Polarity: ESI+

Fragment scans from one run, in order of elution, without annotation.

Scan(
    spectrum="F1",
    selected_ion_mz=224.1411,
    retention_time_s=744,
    data=[(77.039,160),(91.054,1000),(92.062,221),(93.068,663),(93.076,279),(115.964,80),(120.054,228),(121.066,396),(149.022,221),(149.034,333),(150.029,87),(151.027,136),(155.980,112),(165.056,711),(165.073,180),(177.055,121),(177.958,104),(177.981,119)]
)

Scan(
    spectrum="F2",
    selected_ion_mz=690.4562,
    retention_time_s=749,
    data=[(118.088,406),(201.093,816),(201.102,822),(202.090,297),(202.101,1000),(203.104,270),(209.886,211),(246.079,373),(246.090,438),(499.724,313),(628.421,303),(636.371,222),(636.394,330),(646.424,470),(647.427,400),(655.382,265),(672.398,227),(688.401,249)]
)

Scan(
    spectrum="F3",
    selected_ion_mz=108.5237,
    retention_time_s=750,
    data=[(86.942,165),(87.005,281),(89.971,124),(96.009,256),(97.011,1000),(97.061,83),(106.124,91)]
)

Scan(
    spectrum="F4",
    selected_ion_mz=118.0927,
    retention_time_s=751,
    data=[(76.934,488),(92.947,581),(98.887,186),(98.897,256),(99.115,279),(99.949,488),(105.035,1000),(108.053,814),(114.978,535)]
)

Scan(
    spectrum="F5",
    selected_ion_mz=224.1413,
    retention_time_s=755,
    data=[(78.047,138),(91.052,452),(93.068,843),(94.901,171),(121.065,622),(122.066,226),(127.057,161),(151.126,147),(161.969,147),(163.037,230),(165.053,1000),(166.060,553),(177.955,300),(178.119,226),(178.129,203),(200.974,143),(201.980,147),(222.116,180)]
)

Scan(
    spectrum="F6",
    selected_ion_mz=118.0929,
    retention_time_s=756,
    data=[(88.043,469),(89.959,111),(99.033,370),(99.951,309),(100.039,148),(112.907,148),(113.965,753),(113.992,444),(114.036,383),(115.055,259),(118.093,1000)]
)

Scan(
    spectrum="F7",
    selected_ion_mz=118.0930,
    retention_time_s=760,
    data=[(75.925,579),(94.944,790),(98.050,684),(98.913,289),(105.044,1000),(113.960,842)]
)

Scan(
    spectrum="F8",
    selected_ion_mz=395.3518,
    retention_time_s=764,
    data=[(87.055,324),(115.087,1000),(228.893,421),(230.894,535),(232.906,368),(255.904,421),(258.967,333),(261.897,324),(282.923,430),(309.873,377),(325.863,324),(331.823,482),(332.812,447),(347.894,623),(349.892,474),(351.833,631),(368.839,316),(377.313,588)]
)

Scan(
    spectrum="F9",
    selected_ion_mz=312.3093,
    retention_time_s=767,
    data=[(153.064,219),(155.084,233),(167.086,185),(170.011,144),(180.090,137),(181.100,141),(182.097,159),(185.098,593),(186.104,433),(195.115,352),(229.088,404),(230.099,189),(237.107,226),(247.244,178),(247.973,144),(251.179,352),(294.280,1000),(295.286,241)]
)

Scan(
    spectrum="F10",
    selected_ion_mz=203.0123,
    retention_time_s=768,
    data=[(84.962,1000),(97.099,159),(98.973,139),(113.964,154),(132.961,192),(133.976,178),(136.956,226),(145.018,188),(150.958,163),(152.043,163),(165.032,144),(168.979,159),(174.898,144),(177.956,130),(178.977,135),(179.977,139),(180.012,135),(191.007,135)]
)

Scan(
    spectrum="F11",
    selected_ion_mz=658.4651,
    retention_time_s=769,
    data=[(175.119,140),(178.122,212),(184.073,266),(185.097,1000),(186.108,667),(230.093,955),(305.833,198),(317.192,140),(318.805,162),(429.089,144),(473.245,144),(530.959,144),(586.540,167),(597.795,167),(601.086,144),(614.454,185),(623.370,176),(623.402,185)]
)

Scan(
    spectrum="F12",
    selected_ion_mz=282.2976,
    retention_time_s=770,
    data=[(108.956,698),(115.963,721),(130.965,744),(139.031,768),(146.982,768),(179.001,931),(188.929,674),(207.884,698),(219.867,837),(228.898,1000),(236.886,721),(247.896,698),(251.911,977),(259.897,931),(261.904,698),(264.923,674),(269.937,721),(282.301,744)]
)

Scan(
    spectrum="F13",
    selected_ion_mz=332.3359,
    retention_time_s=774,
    data=[(95.044,95),(192.041,95),(192.913,98),(194.948,149),(200.896,129),(217.906,140),(218.892,143),(228.936,171),(250.937,146),(250.956,152),(266.286,185),(268.926,154),(278.339,101),(284.880,132),(286.884,273),(296.297,750),(297.306,118),(314.304,1000)]
)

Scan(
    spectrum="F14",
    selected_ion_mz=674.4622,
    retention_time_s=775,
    data=[(143.029,161),(169.066,144),(184.094,243),(201.093,1000),(202.102,591),(203.103,156),(246.091,819),(246.117,138),(517.329,110),(538.376,149),(576.399,150),(594.409,412),(612.415,127),(630.433,410),(631.432,142),(638.402,532),(639.409,260),(674.455,203)]
)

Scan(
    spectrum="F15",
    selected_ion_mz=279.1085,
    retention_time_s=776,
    data=[(116.974,169),(125.010,184),(132.995,266),(135.946,333),(135.956,164),(149.023,1000),(149.030,623),(153.956,251),(154.078,256),(158.971,198),(176.982,613),(201.045,425),(216.916,280),(219.055,937),(219.070,242),(239.956,169),(240.977,280),(252.896,357)]
)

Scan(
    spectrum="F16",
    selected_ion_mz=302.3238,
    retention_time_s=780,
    data=[(84.940,146),(91.054,630),(98.987,126),(113.060,313),(174.901,167),(209.890,175),(212.232,219),(212.245,358),(220.917,163),(230.862,142),(235.918,130),(248.897,146),(250.908,134),(254.275,142),(261.890,163),(266.290,195),(284.294,1000),(285.294,268)]
)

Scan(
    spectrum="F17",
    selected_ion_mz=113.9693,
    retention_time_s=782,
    data=[(73.937,216),(74.937,352),(91.933,136),(91.949,330),(94.943,239),(98.007,875),(99.002,295),(103.946,136),(104.952,295),(107.013,1000),(108.010,375)]
)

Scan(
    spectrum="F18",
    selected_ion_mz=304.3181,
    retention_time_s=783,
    data=[(91.054,324),(106.071,130),(113.060,385),(166.007,130),(193.014,138),(200.974,142),(211.923,219),(212.237,1000),(236.893,186),(236.999,134),(251.911,320),(253.898,263),(253.937,219),(279.900,174),(284.296,296),(292.916,138),(297.918,150),(304.315,891)]
)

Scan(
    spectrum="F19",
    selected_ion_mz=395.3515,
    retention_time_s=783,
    data=[(105.066,330),(125.993,330),(133.097,1000),(157.021,350),(228.936,524),(250.167,486),(251.909,505),(302.933,340),(315.822,495),(329.917,350),(331.883,825),(332.303,437),(332.825,398),(334.866,388),(351.838,777),(361.882,447),(371.859,486),(384.059,418)]
)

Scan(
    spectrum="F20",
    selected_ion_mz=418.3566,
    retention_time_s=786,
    data=[(192.910,457),(219.903,457),(229.140,800),(241.931,900),(271.887,514),(317.830,657),(319.823,486),(320.288,457),(333.165,472),(334.831,643),(340.820,514),(351.815,785),(356.859,500),(367.035,457),(385.056,457),(386.091,1000),(394.056,472),(394.786,457)]
)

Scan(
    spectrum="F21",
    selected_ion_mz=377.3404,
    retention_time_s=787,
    data=[(105.069,721),(125.130,557),(157.089,574),(186.994,1000),(207.005,557),(220.876,508),(225.886,983),(225.912,557),(228.883,672),(260.897,623),(264.938,541),(278.876,541),(287.209,541),(290.876,541),(292.979,524),(322.286,607),(342.838,508),(350.858,574)]
)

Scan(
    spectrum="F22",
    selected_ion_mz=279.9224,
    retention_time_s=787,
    data=[(105.070,223),(126.025,251),(132.991,320),(136.955,200),(149.024,1000),(149.036,189),(155.063,217),(176.991,257),(183.036,314),(201.050,291),(208.012,183),(219.053,714),(236.874,303),(238.067,377),(243.961,223),(255.895,251),(258.961,251),(259.990,212)]
)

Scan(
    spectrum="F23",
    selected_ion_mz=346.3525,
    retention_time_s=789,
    data=[(82.063,52),(149.131,45),(210.086,48),(275.271,52),(280.302,172),(292.303,83),(293.278,48),(293.294,49),(298.309,98),(310.310,858),(310.361,44),(311.312,255),(312.323,41),(328.321,1000),(328.357,52),(329.327,141)]
)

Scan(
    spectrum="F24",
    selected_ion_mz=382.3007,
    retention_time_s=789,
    data=[(106.067,302),(135.042,270),(170.956,262),(184.075,230),(207.871,254),(219.871,238),(234.034,230),(248.895,238),(266.285,230),(267.285,317),(277.084,230),(284.292,1000),(306.932,254),(323.939,238),(334.847,238),(339.135,230),(342.065,286),(364.267,468)]
)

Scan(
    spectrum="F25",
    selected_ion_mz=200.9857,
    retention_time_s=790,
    data=[(84.960,1000),(101.938,223),(114.938,372),(114.953,216),(115.058,203),(116.972,223),(131.970,432),(131.982,216),(132.960,216),(133.962,203),(133.974,493),(135.959,203),(135.972,203),(148.977,216),(149.980,236),(159.968,209),(163.993,209),(179.963,223)]
)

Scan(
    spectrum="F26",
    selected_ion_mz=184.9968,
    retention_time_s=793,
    data=[(84.962,239),(96.942,104),(106.940,108),(114.957,215),(116.954,168),(116.973,1000),(118.962,172),(125.048,125),(132.968,357),(132.979,165),(133.975,215),(133.985,108),(143.959,121),(148.962,748),(150.957,273),(161.970,138),(179.965,118),(181.024,111)]
)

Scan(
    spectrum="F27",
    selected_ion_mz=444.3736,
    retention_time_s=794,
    data=[(84.080,1000),(93.076,456),(118.079,405),(182.081,544),(189.087,418),(197.160,456),(224.001,405),(225.107,418),(240.220,418),(244.955,405),(299.259,405),(318.931,405),(319.781,405),(322.979,405),(374.898,418),(399.040,430),(404.811,531),(409.310,658)]
)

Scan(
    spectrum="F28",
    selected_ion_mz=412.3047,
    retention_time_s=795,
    data=[(109.064,202),(118.084,312),(146.100,237),(166.068,185),(199.988,185),(208.880,191),(209.891,312),(221.903,185),(270.914,283),(291.811,330),(296.295,277),(314.305,1000),(315.320,503),(340.976,295),(346.807,185),(351.874,202),(373.426,197),(392.847,312)]
)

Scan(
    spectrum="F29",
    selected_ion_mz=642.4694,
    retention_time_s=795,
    data=[(133.085,140),(165.128,128),(185.109,124),(186.105,550),(186.112,488),(212.163,128),(230.096,1000),(268.784,128),(314.786,132),(432.779,124),(444.784,136),(464.940,120),(519.079,140),(535.763,209),(538.805,128),(547.252,124),(550.850,128),(611.057,147)]
)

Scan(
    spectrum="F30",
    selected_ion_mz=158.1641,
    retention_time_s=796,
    data=[(85.947,313),(88.081,226),(95.053,78),(100.972,165),(104.099,183),(106.991,191),(111.935,70),(112.034,270),(115.968,148),(116.973,1000),(128.061,304),(129.141,70),(130.976,217),(131.992,261),(137.973,244),(148.964,130),(148.973,226),(148.990,426)]
)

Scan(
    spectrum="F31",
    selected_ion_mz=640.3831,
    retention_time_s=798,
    data=[(109.110,176),(140.063,201),(140.070,356),(152.072,189),(178.125,167),(188.092,793),(189.092,292),(220.035,237),(337.276,1000),(338.279,210),(338.332,192),(556.295,280),(556.322,365),(557.297,192),(604.324,465),(622.320,219),(622.341,441),(623.329,176)]
)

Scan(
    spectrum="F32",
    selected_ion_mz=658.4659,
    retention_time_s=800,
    data=[(118.086,57),(143.027,113),(184.094,164),(185.097,74),(185.105,43),(201.094,142),(202.101,591),(203.097,41),(203.105,48),(246.091,1000),(247.094,60),(614.446,65),(614.474,54)]
)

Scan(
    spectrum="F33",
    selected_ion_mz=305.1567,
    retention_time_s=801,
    data=[(81.033,56),(109.029,78),(137.023,80),(165.019,120),(193.013,1000),(194.016,80),(211.022,113)]
)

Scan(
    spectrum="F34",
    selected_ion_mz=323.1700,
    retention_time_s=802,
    data=[(81.034,46),(109.028,187),(137.023,144),(165.019,270),(165.041,42),(193.013,1000),(194.016,82),(211.024,211),(305.138,694),(306.143,154)]
)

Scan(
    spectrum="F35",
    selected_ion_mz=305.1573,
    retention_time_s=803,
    data=[(109.029,108),(137.023,86),(165.020,93),(193.013,1000),(194.017,70),(211.026,173)]
)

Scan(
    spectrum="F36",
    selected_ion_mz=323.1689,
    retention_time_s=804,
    data=[(81.033,66),(109.029,112),(137.023,135),(165.018,256),(193.013,1000),(194.018,94),(211.024,148),(305.141,602),(306.143,106)]
)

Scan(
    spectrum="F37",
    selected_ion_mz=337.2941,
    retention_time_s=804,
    data=[(109.026,109),(149.135,116),(164.117,119),(192.982,116),(193.014,838),(193.034,154),(225.886,186),(226.895,235),(236.895,133),(237.886,140),(248.924,112),(262.904,147),(288.882,144),(289.893,123),(290.852,186),(290.881,270),(305.138,1000),(308.904,119)]
)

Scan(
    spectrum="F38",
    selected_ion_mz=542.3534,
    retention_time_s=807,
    data=[(118.091,268),(119.093,246),(146.981,549),(156.047,352),(166.054,261),(178.128,239),(184.075,514),(218.914,246),(295.132,253),(309.803,239),(333.951,246),(386.815,261),(394.138,401),(415.109,338),(420.755,261),(483.238,852),(483.256,1000),(522.284,373)]
)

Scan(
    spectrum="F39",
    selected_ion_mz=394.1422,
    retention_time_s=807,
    data=[(119.096,365),(137.133,398),(150.028,602),(196.973,376),(211.147,645),(220.873,355),(220.885,365),(225.100,376),(249.859,355),(253.190,398),(261.894,355),(275.928,376),(281.862,645),(320.812,548),(347.898,1000),(348.894,484),(350.033,365),(373.805,376)]
)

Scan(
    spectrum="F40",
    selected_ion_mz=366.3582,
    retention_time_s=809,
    data=[(95.085,84),(278.933,48),(307.263,1000),(307.303,62),(308.261,238),(308.282,52)]
)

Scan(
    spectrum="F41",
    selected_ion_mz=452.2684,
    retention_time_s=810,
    data=[(98.986,159),(124.999,173),(143.026,146),(146.100,150),(170.051,155),(184.072,1000),(242.028,150),(295.937,146),(299.866,223),(314.789,155),(319.834,186),(386.117,150),(386.272,214),(399.166,168),(404.826,223),(418.256,150),(433.295,155),(446.151,186)]
)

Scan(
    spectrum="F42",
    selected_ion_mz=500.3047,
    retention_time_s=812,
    data=[(84.043,72),(125.999,75),(184.069,123),(199.131,241),(209.149,123),(243.949,70),(337.273,72),(363.203,77),(366.961,70),(378.135,75),(385.278,70),(439.216,118),(453.761,72),(457.234,1000),(458.240,211),(468.181,77),(469.297,79),(479.205,75)]
)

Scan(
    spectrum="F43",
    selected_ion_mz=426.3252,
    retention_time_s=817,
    data=[(98.986,40),(109.102,44),(140.072,60),(292.300,85),(310.312,88),(328.323,1000),(328.357,42),(329.319,119),(329.333,114),(329.338,120),(369.146,47),(378.818,52),(408.285,58)]
)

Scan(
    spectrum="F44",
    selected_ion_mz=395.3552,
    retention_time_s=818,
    data=[(116.987,285),(133.977,210),(189.007,306),(213.167,247),(253.198,247),(255.896,430),(302.816,220),(304.814,237),(330.817,430),(333.829,543),(347.887,253),(349.893,403),(351.838,1000),(352.838,333),(371.862,258),(377.333,247),(393.241,226),(393.271,242)]
)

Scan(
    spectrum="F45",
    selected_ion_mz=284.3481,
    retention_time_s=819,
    data=[(116.973,515),(148.964,309),(215.886,248),(228.891,523),(233.900,905),(235.886,229),(238.883,565),(238.886,496),(251.911,1000),(253.906,454),(256.892,428),(256.915,294),(258.888,267),(261.897,970),(262.893,305),(263.887,301),(279.905,680),(280.914,271)]
)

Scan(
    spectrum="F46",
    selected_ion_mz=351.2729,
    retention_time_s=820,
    data=[(103.077,324),(121.081,324),(151.111,444),(163.140,315),(169.885,306),(175.908,269),(176.910,278),(184.898,306),(198.092,315),(218.926,296),(233.893,343),(257.884,269),(268.918,352),(281.048,269),(286.886,1000),(309.899,370),(325.888,481),(330.881,315)]
)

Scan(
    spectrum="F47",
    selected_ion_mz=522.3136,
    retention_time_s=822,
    data=[(184.073,91),(337.274,1000),(338.275,201),(520.343,105)]
)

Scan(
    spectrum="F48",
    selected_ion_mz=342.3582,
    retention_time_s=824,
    data=[(89.060,109),(133.086,141),(134.085,85),(139.987,101),(181.090,82),(201.165,96),(217.878,85),(238.101,85),(240.232,130),(254.244,90),(261.895,96),(262.929,101),(276.855,82),(283.264,1000),(283.348,125),(284.262,265),(297.916,151),(323.934,88)]
)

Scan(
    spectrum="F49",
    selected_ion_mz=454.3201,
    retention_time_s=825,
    data=[(155.007,47),(155.014,43),(216.064,55),(269.172,164),(282.279,179),(313.274,1000),(314.277,159),(315.281,66),(393.237,100),(436.303,42)]
)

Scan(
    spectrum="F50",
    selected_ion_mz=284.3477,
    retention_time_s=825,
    data=[(116.972,591),(148.962,426),(210.882,268),(220.906,211),(228.894,324),(230.862,204),(233.907,652),(235.888,194),(238.879,370),(240.870,222),(243.882,296),(251.911,930),(256.889,599),(256.911,264),(261.895,1000),(261.933,282),(262.895,253),(279.906,785)]
)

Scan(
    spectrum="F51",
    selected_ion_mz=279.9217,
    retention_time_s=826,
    data=[(95.003,223),(95.089,137),(116.977,142),(137.142,150),(141.072,137),(149.024,1000),(154.076,403),(159.106,133),(163.073,142),(173.049,202),(173.064,180),(183.041,185),(201.048,446),(203.166,137),(219.055,880),(223.164,146),(226.909,137),(272.883,150)]
)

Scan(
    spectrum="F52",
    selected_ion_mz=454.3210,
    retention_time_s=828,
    data=[(155.010,57),(282.283,172),(313.274,1000),(314.277,279),(393.239,120),(436.276,78)]
)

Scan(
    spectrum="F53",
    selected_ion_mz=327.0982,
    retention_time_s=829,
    data=[(115.964,209),(135.971,212),(148.961,327),(152.060,984),(153.070,476),(168.059,205),(169.066,346),(171.078,256),(205.912,216),(228.891,401),(230.888,307),(233.039,508),(233.901,268),(251.040,181),(261.897,1000),(263.893,307),(279.904,940),(281.907,205)]
)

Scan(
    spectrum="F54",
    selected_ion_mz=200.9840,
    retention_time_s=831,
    data=[(88.933,214),(102.969,521),(114.960,243),(115.968,221),(116.976,236),(117.948,207),(121.126,207),(122.997,400),(132.963,279),(133.974,1000),(135.986,236),(141.071,214),(148.960,764),(150.994,221),(151.984,550),(158.975,371),(177.960,564),(177.978,421)]
)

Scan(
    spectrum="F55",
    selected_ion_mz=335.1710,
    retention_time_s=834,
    data=[(133.975,154),(174.997,214),(184.889,231),(199.873,222),(201.873,329),(203.021,273),(230.872,235),(232.867,218),(234.932,171),(252.910,244),(268.875,355),(276.875,218),(286.883,854),(288.879,1000),(290.870,226),(293.941,269),(309.892,162),(330.811,201)]
)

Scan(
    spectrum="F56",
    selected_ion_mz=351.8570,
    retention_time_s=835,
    data=[(103.076,658),(116.964,282),(128.042,342),(135.115,273),(148.967,273),(175.133,350),(216.896,273),(218.874,427),(228.878,333),(232.879,402),(286.884,1000),(286.900,521),(286.915,325),(288.875,820),(288.898,350),(310.814,291),(330.831,308),(347.888,282)]
)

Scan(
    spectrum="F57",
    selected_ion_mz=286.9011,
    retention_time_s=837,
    data=[(150.958,419),(228.894,760),(233.899,620),(235.903,393),(238.880,865),(240.878,380),(251.913,629),(252.906,424),(253.906,664),(256.890,948),(258.885,611),(261.895,577),(263.895,524),(264.888,363),(279.906,559),(281.902,450),(284.330,681),(285.337,1000)]
)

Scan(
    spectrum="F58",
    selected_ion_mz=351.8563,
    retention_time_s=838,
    data=[(81.072,139),(89.062,158),(119.088,148),(215.881,139),(218.865,153),(219.881,215),(235.897,368),(251.910,196),(257.007,144),(262.928,163),(286.883,1000),(287.879,244),(304.895,163),(305.967,153),(313.844,148),(326.814,139),(348.928,187),(350.265,182)]
)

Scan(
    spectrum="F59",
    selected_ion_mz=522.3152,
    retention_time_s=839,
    data=[(88.040,91),(98.985,74),(106.050,122),(155.010,98),(173.021,80),(260.052,67),(263.237,201),(337.274,1000),(337.322,45),(338.279,213),(350.270,92),(417.238,125),(504.270,150)]
)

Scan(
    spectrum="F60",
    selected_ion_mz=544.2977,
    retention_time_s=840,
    data=[(79.053,77),(120.968,198),(195.003,138),(208.000,295),(266.111,97),(319.261,82),(337.278,329),(338.279,90),(439.211,97),(439.226,97),(440.217,127),(457.230,1000),(458.243,114),(465.174,75),(469.751,105),(503.472,77),(526.248,88),(541.377,75)]
)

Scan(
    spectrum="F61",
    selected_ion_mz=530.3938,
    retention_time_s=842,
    data=[(121.077,357),(232.108,245),(233.096,47),(250.120,1000),(250.171,44),(251.126,71)]
)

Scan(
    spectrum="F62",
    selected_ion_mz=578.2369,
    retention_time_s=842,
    data=[(184.072,92),(185.057,68),(251.966,79),(266.993,94),(285.012,56),(292.167,72),(292.171,106),(293.987,56),(305.012,70),(322.005,63),(362.042,62),(471.153,63),(473.160,1000),(473.186,87),(474.171,388),(475.158,297),(476.152,107),(476.168,63)]
)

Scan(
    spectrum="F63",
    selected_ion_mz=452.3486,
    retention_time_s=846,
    data=[(135.093,292),(145.119,770),(163.136,372),(192.018,301),(194.018,558),(217.104,805),(218.114,566),(227.038,513),(227.909,398),(239.147,381),(255.165,381),(255.184,327),(313.276,1000),(317.191,398),(317.236,478),(392.238,345),(424.850,310),(450.820,398)]
)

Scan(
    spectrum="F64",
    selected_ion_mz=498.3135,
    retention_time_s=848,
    data=[(95.082,52),(104.106,63),(106.050,56),(165.893,42),(184.077,57),(198.015,62),(199.129,89),(303.835,44),(313.277,1000),(313.302,110),(313.318,51),(313.335,50),(314.277,226),(326.263,51),(432.748,43)]
)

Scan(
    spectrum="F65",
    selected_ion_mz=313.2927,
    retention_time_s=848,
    data=[(115.965,902),(133.977,921),(135.972,784),(170.874,647),(175.000,980),(203.891,608),(209.873,862),(215.871,745),(219.871,666),(221.153,608),(227.994,765),(228.895,745),(233.904,843),(246.909,627),(253.044,627),(269.881,1000),(295.225,941),(297.926,647)]
)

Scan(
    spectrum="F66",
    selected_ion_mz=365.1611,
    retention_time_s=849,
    data=[(149.079,468),(209.871,468),(211.135,1000),(237.114,547),(238.876,484),(261.020,468),(264.066,500),(277.211,516),(293.079,562),(303.856,531),(312.815,547),(318.898,500),(320.828,516),(321.874,516),(329.248,484),(331.067,531),(341.035,500),(343.891,500)]
)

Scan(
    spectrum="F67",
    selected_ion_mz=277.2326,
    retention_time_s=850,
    data=[(93.070,395),(93.078,298),(115.966,290),(128.061,290),(149.024,1000),(151.986,403),(170.029,427),(171.033,347),(173.051,686),(201.043,629),(209.905,314),(219.053,677),(233.901,355),(234.922,331),(235.901,476),(251.910,532),(252.909,492),(253.907,952)]
)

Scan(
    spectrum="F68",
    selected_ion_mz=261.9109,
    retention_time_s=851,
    data=[(93.955,252),(96.939,364),(103.061,245),(118.968,322),(130.988,252),(132.957,336),(182.095,231),(209.906,678),(217.987,238),(227.907,392),(237.891,629),(238.878,699),(249.856,385),(251.910,1000),(253.906,273),(254.908,392),(255.900,441),(256.888,665)]
)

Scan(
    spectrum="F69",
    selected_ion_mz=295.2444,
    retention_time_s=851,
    data=[(91.055,153),(95.047,159),(95.087,309),(105.070,317),(107.086,227),(115.966,173),(117.958,161),(121.100,145),(133.975,190),(135.094,150),(135.117,145),(151.113,1000),(161.133,295),(231.212,193),(233.901,173),(247.967,414),(277.220,552),(277.240,198)]
)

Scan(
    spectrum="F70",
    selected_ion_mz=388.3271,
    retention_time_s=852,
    data=[(106.050,1000),(108.082,783),(132.974,805),(170.972,696),(172.029,739),(177.112,783),(210.011,718),(214.128,826),(223.880,696),(230.153,805),(266.018,696),(277.216,718),(281.965,761),(288.798,935),(298.841,718),(328.821,718),(348.822,870),(354.209,718)]
)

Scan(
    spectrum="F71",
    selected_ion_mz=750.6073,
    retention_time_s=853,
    data=[(86.061,478),(140.071,731),(209.873,463),(264.096,552),(337.902,492),(388.102,492),(411.754,747),(449.241,478),(481.094,463),(526.858,463),(562.493,910),(590.392,463),(608.642,478),(643.564,463),(647.595,747),(664.670,1000),(707.070,478),(711.767,508)]
)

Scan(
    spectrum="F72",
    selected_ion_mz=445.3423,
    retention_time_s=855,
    data=[(109.103,243),(151.094,230),(186.969,243),(196.980,365),(205.097,230),(214.988,365),(238.009,507),(240.015,399),(291.226,236),(353.743,297),(360.807,243),(378.151,1000),(379.161,466),(380.148,311),(380.161,270),(383.288,277),(401.061,257),(427.347,250)]
)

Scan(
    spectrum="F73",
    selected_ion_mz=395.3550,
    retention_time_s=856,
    data=[(115.964,692),(145.104,467),(174.991,607),(195.124,486),(204.895,570),(253.197,505),(269.201,486),(331.876,505),(332.812,477),(333.822,645),(333.840,738),(347.884,804),(347.901,720),(351.833,860),(351.845,1000),(351.884,626),(353.848,467),(360.806,598)]
)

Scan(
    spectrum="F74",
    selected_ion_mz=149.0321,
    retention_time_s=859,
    data=[(93.032,229),(106.081,41),(108.903,43),(109.039,42),(112.050,46),(116.973,53),(121.029,1000),(121.037,522),(121.062,42),(122.030,117),(122.042,77),(123.032,62),(123.967,124)]
)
